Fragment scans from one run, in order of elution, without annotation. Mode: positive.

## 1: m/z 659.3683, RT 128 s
87.0569 12;
128.1211 1;
129.1013 55;
129.1371 2;
177.1080 1;
219.1721 1;
460.2908 3;
553.2578 1;
553.2777 1;
657.3043 1;
659.3738 100

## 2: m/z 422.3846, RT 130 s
57.0736 3;
88.1127 1;
89.0621 2;
89.1185 2;
127.1094 6;
133.0827 4;
149.0234 32;
181.0969 2;
195.1211 14;
215.1410 1;
255.2215 3;
261.1291 2;
261.1504 4;
361.2234 3;
376.1156 2;
377.3346 8;
386.3865 8;
387.3248 4;
405.2659 16;
405.3091 2;
405.3449 6;
422.3835 100

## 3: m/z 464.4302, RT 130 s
59.0647 3;
74.0987 3;
88.1131 51;
171.1349 9;
292.3011 11;
303.2248 6;
310.3113 7;
343.0127 4;
345.2111 4;
364.6719 2;
369.2086 2;
404.2031 2;
422.3183 3;
429.1035 3;
429.3126 2;
446.2935 6;
447.1026 4;
447.1168 2;
447.2399 4;
447.2802 2;
447.3190 2;
464.4312 100

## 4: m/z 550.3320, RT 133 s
119.0850 16;
120.0886 8;
121.0911 1;
133.0642 3;
134.0676 2;
135.0769 1;
184.0719 2;
237.1632 2;
263.1260 3;
264.1310 3;
265.1313 2;
308.1219 1;
309.1243 2;
397.1983 1;
398.2062 3;
399.2063 5;
412.1875 2;
413.1852 4;
532.2737 3;
533.2816 100

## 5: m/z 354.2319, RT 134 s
81.0743 5;
95.0874 3;
102.0930 2;
103.0748 1;
103.0806 3;
150.0583 5;
168.0849 1;
175.1364 4;
209.0805 2;
252.1647 3;
295.1942 100;
296.1878 8;
296.2058 12;
336.3110 5;
337.2151 2;
337.2430 3;
337.2871 2;
337.3078 5

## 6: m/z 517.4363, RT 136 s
59.0623 19;
122.0724 2;
239.1481 1;
295.1889 1;
345.2118 1;
353.2445 1;
396.2885 4;
396.3232 1;
397.1862 4;
397.2757 1;
437.1998 1;
457.1810 2;
457.2252 2;
457.2549 1;
457.2850 1;
457.3430 1;
459.2021 1;
461.1838 3;
461.2041 1;
473.2195 1;
499.4154 1;
517.4354 100

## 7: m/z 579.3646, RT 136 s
300.2893 2;
301.0681 1;
301.1402 100;
301.2095 18;
301.2950 3;
579.3726 24

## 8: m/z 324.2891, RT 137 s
55.0589 2;
88.1100 2;
112.0475 3;
149.0217 45;
181.0656 2;
205.0842 19;
223.1122 4;
239.1686 3;
279.0747 2;
279.0976 2;
279.1583 46;
282.1465 5;
282.1798 2;
283.0051 2;
289.1591 5;
289.1807 2;
289.2470 2;
289.2597 3;
306.2220 1;
307.1742 2;
307.2638 12;
324.2863 100

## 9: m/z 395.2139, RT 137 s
59.0647 4;
89.0614 6;
90.0647 4;
133.0853 7;
156.9738 4;
158.9918 3;
170.9960 8;
173.0095 5;
195.1234 28;
196.1243 12;
295.1970 54;
301.1404 6;
313.1689 22;
335.1763 4;
335.2411 5;
354.1994 6;
354.2294 25;
377.1321 3;
377.1963 6;
377.2297 3;
378.3296 100;
395.2132 13

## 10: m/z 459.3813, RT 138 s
143.0561 5;
193.1567 5;
279.2167 100;
280.2171 5;
296.1964 6;
297.2233 5;
298.1957 5;
301.1381 14;
301.2102 11;
321.2334 9;
339.2426 52;
339.2727 30;
357.2487 5;
377.2621 6;
399.2561 6;
399.2996 66;
399.3339 20;
400.2633 17;
417.3074 8;
423.3606 17;
441.3666 14;
442.3325 5

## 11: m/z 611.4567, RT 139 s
104.1110 2;
184.0733 7;
295.1945 100;
313.1998 4;
315.2457 2;
333.1575 4;
333.1836 2;
355.0625 6;
355.2150 5;
355.2413 4;
491.1483 3;
524.3356 3;
524.3646 19;
524.3860 10;
525.3590 2;
551.1454 8;
551.2787 4;
551.3115 3;
551.4357 95;
569.4496 4;
593.3528 3;
611.4512 39

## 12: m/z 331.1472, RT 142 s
91.0550 8;
92.0595 6;
98.9817 4;
119.0853 3;
149.0228 11;
150.0266 9;
205.0996 11;
206.0935 6;
220.1243 78;
223.1464 5;
225.0671 3;
235.1466 59;
236.1180 11;
237.1610 6;
251.1356 3;
251.1480 3;
252.9933 4;
282.2463 3;
313.1339 6;
313.3320 7;
314.1446 22;
331.1471 100

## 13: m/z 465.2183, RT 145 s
59.0617 22;
119.0855 5;
220.1273 22;
223.1494 14;
235.1487 50;
237.1640 15;
299.1164 6;
305.2307 5;
313.1359 5;
331.1479 42;
345.1535 4;
345.2086 100;
347.3018 6;
361.1942 8;
361.2120 10;
364.2706 12;
405.1890 5;
405.2131 9;
405.2324 17;
447.1392 4;
448.1072 7;
448.2591 9

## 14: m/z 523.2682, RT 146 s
59.0628 9;
184.0717 5;
211.0919 5;
220.1180 2;
235.1507 4;
313.2730 7;
331.1416 2;
403.2177 38;
463.1550 2;
463.2252 25;
521.6992 4;
523.2733 100

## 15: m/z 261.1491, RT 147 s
54.9876 8;
98.9741 100;
99.9814 26;
139.9994 10;
140.0064 10;
141.0104 41;
160.0102 7;
178.0708 4;
191.0840 8;
201.0598 8;
220.1028 16;
226.1121 4;
226.1927 4;
243.0167 39

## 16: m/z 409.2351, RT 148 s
71.0847 4;
149.0222 74;
150.0248 33;
167.0328 11;
168.0393 5;
195.1223 4;
196.1298 2;
251.0410 6;
252.0511 2;
262.1484 6;
279.1544 4;
280.1565 10;
308.2344 3;
321.2101 10;
327.2278 45;
351.2182 3;
391.2778 3;
391.3468 4;
392.2070 3;
392.2863 100;
392.3404 5;
409.2323 51

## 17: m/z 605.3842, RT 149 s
301.1398 62;
321.2123 37;
322.2117 62;
323.2138 30;
327.2280 100

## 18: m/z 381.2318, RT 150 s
321.2096 100;
322.2154 2;
339.2211 1;
381.2350 11

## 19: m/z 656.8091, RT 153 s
337.0237 3;
338.0293 2;
339.0279 1;
393.0868 2;
394.0953 2;
395.0894 1;
469.1147 1;
525.1801 6;
526.1855 4;
527.1867 8;
581.2429 23;
582.2440 10;
583.2480 40;
584.2524 3;
637.3043 67;
638.3087 4;
639.3118 100;
640.3136 12;
648.2992 3;
654.3322 11;
656.8099 20

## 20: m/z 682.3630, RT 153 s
525.1805 2;
581.2427 11;
637.3067 20;
680.1794 1;
682.3644 100

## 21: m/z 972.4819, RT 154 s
525.1783 3;
581.2427 19;
582.2416 2;
637.3040 100;
638.3117 15;
654.3319 40;
655.3353 5;
972.4798 25

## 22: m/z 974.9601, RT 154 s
525.1771 2;
581.2454 14;
582.2534 2;
637.3046 100;
638.3076 15;
639.3079 5;
640.3113 3;
654.3289 22;
655.3373 3;
656.3403 1;
657.3348 1;
659.2867 70;
660.2911 7;
966.4343 3;
966.9449 1;
974.9598 60

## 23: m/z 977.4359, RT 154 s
637.3080 1;
638.3105 2;
639.2991 1;
640.3267 1;
659.2867 100;
660.2905 9;
661.2953 2;
977.4390 78

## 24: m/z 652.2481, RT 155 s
184.0754 6;
273.2099 2;
296.1974 2;
321.2147 3;
322.2123 2;
511.3882 4;
579.2194 5;
579.2454 5;
592.4447 7;
635.2935 100;
637.2720 5;
637.3226 9;
637.3459 3;
643.3015 2

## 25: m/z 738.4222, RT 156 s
101.1102 1;
102.0915 3;
102.1281 18;
337.0237 1;
525.1740 2;
525.2010 1;
581.2378 12;
637.3063 30;
659.2795 1;
738.4180 100

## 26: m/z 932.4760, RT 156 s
279.1574 2;
525.1812 2;
581.2358 13;
637.3051 100;
654.3333 57;
932.4853 12

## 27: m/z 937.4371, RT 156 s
301.1408 37;
583.3789 1;
637.2861 1;
637.3140 1;
638.3141 2;
654.3408 2;
659.2864 100;
877.2675 1;
937.4382 89

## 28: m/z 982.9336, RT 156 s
525.1935 3;
581.2444 11;
637.3052 90;
638.3074 6;
651.4972 1;
652.4746 1;
652.4940 1;
654.3327 26;
655.3199 2;
659.2984 4;
664.9026 2;
675.2624 100;
676.2750 6;
982.9431 52

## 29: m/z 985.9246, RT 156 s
348.0833 4;
581.2565 2;
637.3066 29;
638.3001 17;
638.3237 6;
654.3152 7;
654.3419 4;
654.3604 4;
655.3312 13;
658.8411 2;
659.2870 82;
660.2939 44;
675.2604 94;
676.2646 47;
677.2429 2;
677.2719 4;
678.2526 4;
682.3585 21;
682.3969 4;
967.4664 4;
977.4152 2;
985.9246 100

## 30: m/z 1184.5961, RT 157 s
119.0859 2;
263.1278 1;
307.1147 2;
397.2035 5;
411.1809 2;
531.2756 100;
548.3015 15;
637.3077 6;
1184.6052 52

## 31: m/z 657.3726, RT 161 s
525.1815 1;
526.1835 2;
527.1838 3;
528.1889 5;
581.2421 5;
582.2474 5;
583.2454 10;
584.2521 29;
637.3031 15;
638.3075 14;
639.3118 6;
640.3143 100;
654.3316 2;
655.3350 2

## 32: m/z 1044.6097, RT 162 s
391.2847 7;
525.1729 1;
581.2430 9;
637.3060 100;
654.3330 44;
1044.6071 25

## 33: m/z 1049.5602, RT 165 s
413.2667 58;
659.2880 47;
989.5479 1;
1046.2151 1;
1049.5682 100

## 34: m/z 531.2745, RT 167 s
91.0542 1;
111.0420 1;
117.0689 1;
119.0855 46;
129.0546 1;
133.0643 9;
135.0807 1;
157.1014 1;
199.1126 1;
217.1213 1;
235.1476 3;
237.1640 1;
243.1021 2;
253.1566 1;
261.1075 1;
263.1273 8;
277.1078 1;
279.1251 1;
307.1186 4;
397.2008 12;
411.1816 8;
531.2747 100

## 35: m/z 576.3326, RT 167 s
104.1045 2;
119.0850 22;
133.0645 5;
135.0786 1;
149.0216 2;
150.0279 1;
184.0708 3;
199.1179 1;
205.0857 2;
206.0928 1;
207.0910 1;
235.1555 2;
263.1284 9;
279.1628 2;
280.1637 2;
281.1627 2;
307.1218 3;
397.2043 10;
411.1852 6;
531.2741 100;
558.3996 3;
576.3317 61

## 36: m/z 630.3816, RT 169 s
100.1126 9;
119.0839 6;
181.1058 1;
240.1497 1;
243.0807 1;
243.1027 2;
263.1324 2;
307.1280 2;
347.2183 1;
352.1145 2;
355.0627 4;
397.2032 3;
411.2027 1;
426.9941 3;
483.3925 1;
531.2719 31;
568.2097 4;
570.2092 2;
587.3193 4;
612.3798 1;
613.4176 1;
630.3822 100

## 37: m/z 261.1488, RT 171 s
71.0483 3;
82.9970 7;
84.0489 11;
98.9759 100;
99.9783 46;
119.0849 13;
123.0871 13;
140.0015 72;
141.0079 18;
142.0359 5;
159.0311 44;
159.9979 10;
160.0336 15;
200.0605 22;
201.0722 71;
219.0823 11;
244.1347 6;
261.1450 25

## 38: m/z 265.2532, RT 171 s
69.0695 3;
83.0882 5;
93.0706 2;
95.0823 6;
97.0651 2;
97.0990 2;
107.0883 3;
109.1003 3;
121.0278 7;
121.1044 5;
135.1137 4;
145.0169 2;
145.0615 3;
149.0230 49;
149.0533 3;
149.1282 2;
182.0824 2;
205.0826 13;
223.0969 4;
223.1201 3;
247.2405 17;
265.2518 100

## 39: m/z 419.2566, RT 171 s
59.0618 5;
71.0870 1;
85.1032 1;
135.1155 2;
141.0980 2;
149.0219 10;
275.1638 3;
293.1569 2;
363.1143 3;
384.2932 2;
402.0975 4;
419.2601 100

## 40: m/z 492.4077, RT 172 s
60.0813 3;
88.1166 3;
101.1046 2;
102.1270 100;
163.0139 7;
321.2229 2;
363.1830 4;
369.0066 5;
391.3093 2;
396.2659 6;
397.0830 2;
411.0878 11;
419.2306 8;
432.1994 3;
432.2263 13;
432.2596 4;
433.2702 2;
475.1904 11;
475.2943 8;
475.3036 11;
483.8358 5;
483.8560 3

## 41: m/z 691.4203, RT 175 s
301.1397 33;
335.1212 1;
413.2668 100;
691.4187 35

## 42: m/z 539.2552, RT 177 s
59.0658 2;
107.0567 2;
129.0688 2;
131.0907 3;
144.0568 2;
149.0976 3;
159.0797 25;
175.0098 9;
231.0654 2;
231.0811 9;
261.0983 3;
261.1120 6;
373.1124 2;
403.2166 2;
435.2379 3;
477.2335 2;
477.2480 12;
479.2526 3;
479.2710 3;
483.1863 13;
483.2218 3;
539.2589 100

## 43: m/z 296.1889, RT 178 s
121.0284 3;
149.0229 100;
205.0846 18;
279.1588 18

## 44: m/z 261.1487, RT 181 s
67.0570 11;
88.1121 26;
98.9746 100;
99.9752 3;
99.9803 17;
109.0261 4;
139.9983 19;
141.0038 19;
158.9952 20;
159.0177 9;
159.0320 9;
160.0285 9;
201.0322 10;
201.0782 10;
226.1476 26;
261.1522 6

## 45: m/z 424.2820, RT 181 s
96.9967 4;
121.0966 1;
196.0723 2;
217.1888 1;
222.1212 1;
237.1482 33;
239.1544 5;
266.1512 12;
279.1634 3;
282.1454 5;
297.2664 2;
310.1458 2;
315.2691 2;
315.2788 3;
323.2208 9;
342.2450 2;
407.3181 10;
407.3453 4;
407.3612 7;
422.2670 7;
422.2892 2;
424.2833 100

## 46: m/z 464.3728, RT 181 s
59.0617 3;
74.0980 41;
88.1135 6;
102.1254 4;
132.1398 1;
141.1217 3;
326.9619 3;
343.0152 2;
347.2280 2;
391.2867 5;
404.2107 7;
406.2493 5;
429.0895 2;
429.2766 5;
429.3073 1;
431.0828 9;
447.1128 4;
447.3136 1;
464.3708 100

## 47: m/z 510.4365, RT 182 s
57.0716 1;
85.0975 1;
89.0610 4;
133.0868 6;
177.1087 3;
177.1202 1;
184.0665 2;
265.1705 1;
283.1734 4;
299.2872 2;
343.3203 1;
450.2692 2;
451.2851 1;
493.4087 53;
510.4382 100

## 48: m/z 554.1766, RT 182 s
207.0323 7;
223.0600 25;
267.0033 9;
281.0511 20;
297.0889 12;
355.0697 65;
371.1006 100;
419.1748 7;
420.1875 6;
420.1966 3;
429.1085 2;
494.2095 2;
537.1581 7;
537.3549 5;
537.4236 5;
537.4775 3;
554.1736 27

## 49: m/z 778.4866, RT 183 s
149.0259 1;
150.0898 1;
164.0914 3;
192.0945 1;
351.1589 4;
371.3096 10;
391.2791 2;
392.2826 1;
393.2938 2;
601.5017 1;
615.3917 18;
778.4905 100

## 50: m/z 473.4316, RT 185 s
59.0623 66;
88.1126 67;
128.9501 7;
139.0728 2;
195.0745 3;
231.0133 4;
301.1456 4;
341.1530 5;
413.2650 100;
414.2723 8;
415.2748 6;
415.2940 3;
438.3741 4;
455.2551 5;
455.3615 5;
455.3851 7;
473.4276 91

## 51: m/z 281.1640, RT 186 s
57.0700 1;
65.0423 1;
93.0343 1;
94.0383 2;
121.0278 4;
122.0300 3;
123.0328 3;
127.0878 1;
149.0226 54;
150.0262 85;
151.0283 100;
197.0988 1;
198.0883 1;
205.0781 1;
205.0889 2;
206.0924 10;
207.0934 16;
281.1668 28

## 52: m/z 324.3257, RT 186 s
69.0383 1;
86.1030 3;
88.1165 1;
97.0620 1;
101.0637 1;
112.0523 3;
139.0091 2;
139.0540 2;
149.0243 52;
201.0497 1;
205.0836 18;
223.1125 2;
224.1489 1;
266.1580 4;
279.0960 3;
279.1100 2;
279.1592 51;
282.1385 1;
282.1457 3;
283.1280 2;
307.2521 3;
324.3289 100

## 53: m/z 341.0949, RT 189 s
57.0726 1;
59.0623 1;
60.0447 1;
85.0650 1;
102.1294 1;
152.0613 8;
165.0719 2;
209.0744 1;
229.0444 16;
247.0432 1;
263.1193 3;
265.0597 7;
280.9983 3;
296.2933 10;
323.1520 5;
323.2268 29;
323.2820 6;
324.2491 5;
341.0959 100

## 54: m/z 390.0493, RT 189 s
55.0595 2;
57.0699 3;
71.0854 2;
85.1073 1;
88.1139 1;
93.0691 1;
117.0475 2;
117.0578 5;
149.0229 5;
257.2604 1;
299.1805 1;
313.2671 32;
330.2431 7;
330.2513 1;
355.2851 100;
372.3360 4;
373.3159 37

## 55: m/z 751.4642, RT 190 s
163.1109 2;
219.1715 8;
367.2820 1;
386.1318 2;
406.2913 2;
406.3133 2;
407.3011 5;
442.1943 2;
492.1593 2;
492.1711 1;
548.2477 4;
566.2422 1;
604.2951 2;
604.3110 4;
617.4692 2;
622.3174 2;
631.4905 2;
678.3508 2;
689.4996 6;
691.3085 2;
691.5106 11;
751.4638 100

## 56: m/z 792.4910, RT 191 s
59.0639 1;
184.0712 5;
313.2790 1;
327.2946 1;
493.4101 1;
575.5046 1;
603.5445 1;
607.5590 2;
633.5078 1;
634.3589 1;
651.5227 2;
679.4697 1;
732.3923 4;
732.4609 2;
732.5238 3;
734.4725 2;
734.5258 1;
756.5497 2;
774.4830 1;
774.5267 4;
774.5646 10;
792.5012 100

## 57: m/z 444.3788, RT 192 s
59.0624 37;
185.1199 1;
309.2093 6;
310.2130 14;
323.2280 8;
324.1494 1;
324.2304 29;
342.2348 2;
350.2978 1;
366.2451 1;
383.2462 1;
383.2752 1;
384.2532 11;
426.3192 1;
427.2617 1;
427.2984 2;
427.3609 1;
427.3896 1;
444.3793 100

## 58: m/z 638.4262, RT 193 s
59.0630 14;
301.1460 1;
339.2876 2;
523.4629 1;
525.1644 1;
526.1802 1;
526.1974 2;
536.2927 1;
578.3571 1;
582.2388 3;
582.2623 6;
603.4945 1;
603.5223 2;
603.5413 1;
603.5639 1;
621.3074 3;
621.3325 3;
621.5254 1;
638.4286 100

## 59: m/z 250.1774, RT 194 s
95.0814 1;
166.0523 4;
166.1327 2;
204.1922 15;
208.1027 1;
208.1455 1;
215.1253 3;
215.1409 1;
233.1815 1;
233.2153 6;
250.1809 100

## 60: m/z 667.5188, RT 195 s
301.1393 1;
309.2062 10;
309.2222 5;
323.2243 32;
341.2376 1;
371.3083 1;
383.2403 7;
607.2213 2;
607.2700 1;
607.3854 1;
607.4919 37;
625.5085 1;
649.5179 1;
665.4175 1;
667.5139 100

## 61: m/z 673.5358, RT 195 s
301.1349 3;
329.2420 100;
367.2789 18;
367.3042 2;
389.2624 9;
400.2266 2;
413.2583 2;
484.3663 5;
538.4218 2;
591.5374 2;
613.5029 42;
631.4777 3;
631.5309 3;
632.5014 2;
673.5292 82

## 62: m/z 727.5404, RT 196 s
309.2068 10;
323.2238 13;
327.2094 1;
329.2475 2;
353.2319 1;
383.2504 6;
383.3128 2;
421.2915 3;
443.2622 10;
607.4932 25;
664.4305 4;
665.3910 2;
667.5168 100;
669.5161 2;
689.4946 1;
710.4403 3

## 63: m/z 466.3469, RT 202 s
59.0626 45;
59.9704 1;
74.0998 2;
75.0967 2;
136.0374 1;
137.1298 1;
149.0296 1;
365.2071 5;
365.2475 2;
406.2216 1;
406.2360 2;
408.2961 47;
421.2921 1;
425.3148 2;
431.3269 3;
449.3790 5;
466.3438 100

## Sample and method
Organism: Homo sapiens
Dose: 200 µM oleate for 24 h
Strain: HuH-7_Lok
Material: HuH-7_Lok liver cell line cells
Medium: delipidated serum DMEM
Treatment: BSA-oleate
Genotype: non-targeting shRNA control
Dataset: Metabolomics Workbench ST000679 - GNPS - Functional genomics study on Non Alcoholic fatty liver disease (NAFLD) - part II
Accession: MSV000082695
